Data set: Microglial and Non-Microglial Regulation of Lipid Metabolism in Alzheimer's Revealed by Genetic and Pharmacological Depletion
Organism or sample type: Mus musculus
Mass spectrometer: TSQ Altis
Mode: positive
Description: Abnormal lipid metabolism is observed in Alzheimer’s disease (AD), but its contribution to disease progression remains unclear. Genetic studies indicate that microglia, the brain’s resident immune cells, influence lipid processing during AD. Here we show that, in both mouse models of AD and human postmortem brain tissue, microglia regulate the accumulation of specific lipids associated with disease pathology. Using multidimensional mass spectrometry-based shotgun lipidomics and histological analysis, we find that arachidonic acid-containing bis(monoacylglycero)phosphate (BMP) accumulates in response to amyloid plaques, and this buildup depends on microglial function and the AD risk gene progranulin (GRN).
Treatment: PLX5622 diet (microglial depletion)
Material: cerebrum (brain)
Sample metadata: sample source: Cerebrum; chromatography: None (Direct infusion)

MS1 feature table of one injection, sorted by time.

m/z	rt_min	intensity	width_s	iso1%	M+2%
468.2	9.91	1.6e5	13	-	-
493.2	9.93	2.8e5	60	-	-
875.1	9.93	2.7e5	8	-	-
410.2	9.93	2.5e5	59	-	-
929.2	9.93	2.5e5	140	-	-
864.9	9.93	2.4e5	12	-	-
432.2	9.93	2.3e5	60	-	-
992.7	9.93	2.3e5	21	-	-
614.3	9.93	2.1e5	148	-	-
401.1	9.93	2.0e5	9	-	-
457.2	9.93	1.9e5	22	-	-
626.3	9.93	1.8e5	136	-	-
656.5	9.93	1.8e5	130	-	-
460.3	9.93	1.8e5	57	-	-
576.4	9.93	1.7e5	20	-	-
431.2	9.96	2.6e5	60	-	-
422.2	9.96	2.5e5	60	-	-
685.4	9.96	2.3e5	168	-	-
429.1	9.96	2.2e5	17	-	-
539.2	9.96	2.0e5	166	-	-
592.5	9.96	2.0e5	162	-	-
438.2	9.96	1.7e5	9	-	-
437.2	9.98	2.7e5	60	-	-
690.1	9.98	2.7e5	125	-	-
952.0	9.98	2.5e5	149	-	-
589.4	9.98	2.5e5	150	-	-
466.2	9.98	2.5e5	60	-	-
671.9	9.98	2.4e5	131	-	-
441.2	9.98	2.4e5	60	-	-
385.1	9.98	2.1e5	59	-	-
454.2	9.98	2.0e5	12	-	-
989.4	10.00	2.6e5	143	-	-
639.3	10.00	2.5e5	159	-	-
546.3	10.00	2.4e5	217	-	-
587.0	10.00	2.2e5	140	-	-
678.4	10.02	2.3e5	131	-	-
925.8	10.02	2.2e5	129	-	-
564.3	10.02	2.1e5	180	-	-
583.5	10.02	2.0e5	158	-	-
609.6	10.02	2.0e5	132	-	-
608.1	10.02	1.9e5	137	-	-
936.4	12.03	2.7e5	153	-	-
959.5	12.03	2.7e5	135	93	-
638.2	12.03	2.2e5	149	-	-
597.9	12.03	2.2e5	132	-	-
569.0	12.03	1.8e5	126	-	-
957.5	12.04	2.8e5	145	-	-
551.0	12.04	2.7e5	135	-	-
920.8	12.04	2.7e5	125	-	-
524.1	12.04	2.7e5	204	-	-
553.9	12.04	2.6e5	131	-	-
975.2	12.04	2.5e5	139	84	-
658.6	12.04	2.3e5	157	-	-
611.5	12.04	2.1e5	139	-	-
513.0	12.04	2.1e5	10	-	-
705.2	12.04	1.9e5	124	-	-
952.6	12.06	2.8e5	138	-	-
962.1	12.06	2.7e5	168	-	-
966.2	12.06	2.7e5	147	-	-
729.1	12.06	2.6e5	128	-	-
559.1	12.06	2.1e5	9	-	-
881.9	12.06	1.9e5	9	-	-
554.7	12.06	1.8e5	11	-	-
641.0	12.06	1.8e5	7	-	-
500.4	12.06	1.4e5	36	-	-
944.1	12.08	2.7e5	21	-	-
617.5	12.08	2.4e5	22	-	-
589.1	12.08	1.9e5	6	-	-
591.9	12.08	1.8e5	140	-	-
910.2	12.08	1.7e5	126	-	-
619.2	12.09	2.7e5	184	-	-
924.2	12.09	2.7e5	148	-	-
661.3	12.09	2.5e5	139	-	-
668.5	12.09	2.5e5	347	-	-
611.5	12.09	2.4e5	33	-	-
645.1	12.09	2.1e5	5	-	-
568.3	12.09	1.9e5	12	-	-
582.4	12.09	1.7e5	8	-	-
915.4	12.11	2.7e5	131	-	-
986.4	12.11	2.6e5	5	-	-
686.5	12.11	2.6e5	175	-	-
618.4	12.11	1.8e5	130	-	-
542.8	12.11	1.6e5	6	-	-
876.3	12.13	2.7e5	12	-	-
605.8	12.13	2.3e5	16	-	-
552.4	12.13	2.3e5	15	-	-
510.2	12.13	2.1e5	192	-	-
952.9	12.13	1.9e5	5	-	-
640.4	12.13	1.8e5	129	-	-
584.7	12.13	1.2e5	7	-	-
978.0	12.14	2.7e5	170	-	-
937.9	12.14	2.5e5	37	-	-
886.0	12.14	2.5e5	8	-	-
573.9	12.14	2.5e5	11	-	-
585.2	12.14	2.4e5	139	-	-
913.0	12.16	2.8e5	10	-	-
959.2	12.16	2.6e5	132	-	-
867.3	12.16	2.5e5	132	-	-
921.5	12.16	2.3e5	146	-	-
997.0	12.16	2.2e5	18	-	-
576.9	12.16	1.9e5	15	-	-
593.7	12.16	1.8e5	6	-	-
522.2	12.16	1.8e5	133	-	-
651.0	12.18	2.6e5	8	-	-
993.9	12.18	2.6e5	167	-	-
889.1	12.18	2.4e5	17	-	-
885.2	12.18	2.2e5	10	-	-
644.2	12.18	1.9e5	12	-	-
586.0	12.18	1.8e5	9	-	-
605.0	12.18	1.5e5	7	-	-
523.1	12.19	2.2e5	54	-	-
678.6	12.21	2.8e5	34	-	-
961.3	12.21	2.8e5	145	-	-
933.9	12.21	2.6e5	21	-	-
986.0	12.21	2.6e5	142	-	-
928.1	12.21	2.3e5	5	-	-
619.7	12.21	2.3e5	141	-	-
686.0	12.21	2.0e5	19	-	-
686.9	12.21	1.9e5	9	-	-
588.7	12.21	1.6e5	6	-	-
980.0	12.23	2.7e5	16	-	-
659.5	12.23	2.7e5	167	-	-
719.3	12.23	2.5e5	15	-	-
983.2	12.23	2.5e5	14	-	-
995.6	12.23	2.4e5	14	-	-
951.0	12.23	2.4e5	9	-	-
939.4	12.23	2.2e5	9	-	-
611.0	12.23	2.1e5	143	-	-
556.2	12.23	1.6e5	21	-	-
935.0	12.24	2.7e5	155	-	-
902.0	12.24	2.5e5	15	-	-
544.9	12.24	2.4e5	16	-	-
643.4	12.24	2.1e5	18	-	-
641.8	12.24	2.1e5	27	-	-
513.1	12.24	1.8e5	46	-	-
568.7	12.24	1.5e5	7	-	-
626.1	12.24	1.5e5	7	-	-
677.0	12.26	2.7e5	135	-	-
891.2	12.26	2.7e5	30	-	-
667.0	12.26	2.4e5	9	-	-
931.4	12.26	2.3e5	8	-	-
606.4	12.26	2.3e5	185	-	-
613.7	12.26	2.1e5	23	-	-
656.3	12.26	1.7e5	144	-	-
602.4	12.28	2.5e5	151	-	-
609.3	12.28	2.3e5	15	-	-
658.2	12.28	1.9e5	15	-	-
973.2	12.28	1.7e5	6	-	-
967.8	12.29	2.5e5	28	-	-
633.9	12.29	2.5e5	31	-	-
663.4	12.29	2.3e5	146	-	-
980.5	12.31	2.8e5	6	-	-
992.0	12.31	2.7e5	5	100	-
965.3	12.31	2.5e5	14	-	-
886.0	12.31	2.4e5	10	-	-
607.2	12.31	2.2e5	143	-	-
539.8	12.31	1.9e5	10	-	-
557.1	12.31	1.9e5	181	-	-
608.4	12.31	1.7e5	6	-	-
633.3	12.33	2.5e5	16	-	-
968.3	12.33	2.4e5	25	-	-
917.5	12.34	2.8e5	23	-	-
959.7	12.34	2.4e5	142	-	-
587.0	12.34	1.9e5	10	-	-
907.6	12.36	2.6e5	161	-	-
671.4	12.36	2.6e5	23	-	-
956.2	12.36	2.6e5	38	-	-
702.8	12.36	2.3e5	14	-	-
567.8	12.36	2.1e5	11	-	-
867.4	12.38	2.6e5	10	-	-
515.5	12.38	2.6e5	15	-	-
626.4	12.38	2.0e5	11	-	-
586.5	12.38	1.9e5	33	-	-
670.6	12.39	2.8e5	23	-	-
639.0	12.39	2.6e5	32	-	-
614.9	12.39	2.6e5	13	-	-
884.9	12.39	2.4e5	7	-	-
662.9	12.39	2.4e5	12	-	-
986.7	12.39	2.3e5	16	-	-
620.1	12.39	2.0e5	41	-	-
989.7	12.41	2.7e5	19	-	-
718.9	12.41	2.5e5	4	-	-
981.3	12.41	2.3e5	21	-	-
589.6	12.41	2.3e5	10	-	-
875.0	12.41	2.1e5	16	-	-
644.6	12.41	1.9e5	24	-	-
589.0	12.41	1.9e5	11	-	-
582.7	12.41	1.4e5	16	-	-
959.2	12.43	2.4e5	20	-	-
609.9	12.43	2.1e5	22	-	-
607.2	12.43	2.1e5	29	-	-
993.1	12.44	2.2e5	7	-	-
584.4	12.44	1.9e5	21	-	-
995.1	12.46	2.6e5	33	-	-
935.8	12.46	2.3e5	32	-	-
583.1	12.46	1.9e5	40	-	-
607.8	12.46	1.7e5	26	-	-
903.1	12.48	2.7e5	16	-	-
635.4	12.48	2.5e5	163	-	-
610.6	12.48	2.4e5	9	-	-
512.2	12.48	1.6e5	35	-	-
663.4	12.49	2.6e5	27	-	-
638.6	12.49	2.5e5	25	-	-
888.9	12.49	2.4e5	9	-	-
990.1	12.49	2.3e5	13	-	-
964.2	12.49	2.3e5	22	-	-
955.3	12.49	2.0e5	18	-	-
632.9	12.49	1.8e5	5	-	-
996.5	12.51	2.4e5	18	-	-
668.0	12.51	2.4e5	6	-	-
648.0	12.53	2.4e5	27	-	-
618.6	12.53	2.0e5	35	-	-
611.8	12.53	1.9e5	11	-	-
665.9	12.53	1.8e5	18	-	-
591.9	12.53	1.7e5	4	-	-
922.1	12.54	2.3e5	8	-	-
640.8	12.54	2.3e5	28	-	-
614.4	12.54	2.1e5	11	-	-
979.8	12.54	1.5e5	7	-	-
991.9	12.56	2.6e5	7	-	-
909.0	12.56	2.2e5	5	-	-
544.1	12.56	2.0e5	34	-	-
966.6	12.58	2.6e5	177	-	-
634.7	12.58	2.2e5	35	-	-
576.8	12.58	1.8e5	10	-	-
988.8	12.59	2.6e5	26	-	-
912.0	12.59	2.5e5	7	-	-
957.4	12.59	2.3e5	14	-	-
699.7	12.61	2.7e5	10	-	-
876.1	12.61	2.7e5	35	-	-
658.7	12.61	2.1e5	12	-	-
585.4	12.61	1.9e5	13	-	-
661.1	12.63	2.7e5	7	-	-
982.1	12.63	2.7e5	18	79	-
967.5	12.63	2.7e5	19	-	-
974.2	12.63	2.5e5	19	-	-
923.9	12.63	2.2e5	10	-	-
905.9	12.63	2.1e5	12	-	-
561.0	12.63	2.0e5	31	-	-
556.6	12.63	1.8e5	7	-	-
926.1	12.64	2.7e5	19	-	-
998.7	12.64	2.7e5	31	-	-
938.8	12.64	2.6e5	23	-	-
995.9	12.64	2.6e5	26	-	-
666.8	12.64	2.5e5	12	-	-
636.4	12.64	2.1e5	33	-	-
665.0	12.64	2.1e5	29	-	-
642.9	12.64	1.9e5	12	-	-
530.7	12.64	1.8e5	9	-	-
613.9	12.64	1.8e5	20	-	-
922.2	12.66	2.4e5	13	-	-
644.1	12.66	1.8e5	15	-	-
592.9	12.68	2.6e5	13	-	-
703.1	12.68	2.3e5	13	-	-
684.9	12.68	2.2e5	7	-	-
619.6	12.68	2.2e5	5	-	-
642.3	12.68	1.9e5	20	-	-
511.8	12.68	1.7e5	16	-	-
605.9	12.68	1.4e5	9	-	-
659.6	12.69	2.7e5	21	-	-
609.4	12.69	2.3e5	19	-	-
993.1	12.69	2.2e5	13	-	-
948.0	12.69	2.1e5	10	-	-
932.9	12.71	2.2e5	22	-	-
586.2	12.71	1.8e5	9	-	-
685.5	12.73	2.4e5	30	-	-
563.6	12.73	2.4e5	11	-	-
540.3	12.73	1.4e5	4	-	-
857.0	12.74	2.3e5	16	-	-
640.0	12.74	2.3e5	9	-	-
589.7	12.74	1.9e5	12	-	-
577.9	12.74	1.9e5	19	-	-
513.7	12.74	1.3e5	5	-	-
664.1	12.76	2.2e5	6	-	-
941.1	12.78	2.7e5	11	-	-
935.5	12.78	2.7e5	179	-	-
923.2	12.78	2.7e5	9	-	-
968.2	12.78	2.5e5	8	-	-
995.1	12.78	2.4e5	11	-	-
616.4	12.78	2.3e5	182	-	-
628.2	12.79	2.1e5	15	-	-
593.9	12.79	1.8e5	9	-	-
943.0	12.81	2.7e5	22	-	-
961.8	12.81	2.7e5	9	-	-
883.0	12.81	2.7e5	10	-	-
997.3	12.81	2.3e5	12	-	-
662.0	12.81	2.2e5	21	-	-
665.0	12.81	1.8e5	6	-	-
906.0	12.83	2.4e5	8	-	-
554.8	12.83	2.2e5	7	-	-
982.9	12.83	2.2e5	17	-	-
565.0	12.84	2.8e5	31	-	-
574.1	12.84	2.5e5	20	-	-
636.7	12.84	2.1e5	4	-	-
520.4	12.84	2.0e5	21	-	-
596.1	12.86	2.7e5	26	-	-
647.2	12.86	2.4e5	7	-	-
638.1	12.86	2.1e5	18	-	-
561.5	12.88	2.3e5	14	-	-
590.6	12.88	1.5e5	8	-	-
629.9	12.94	1.7e5	10	-	-
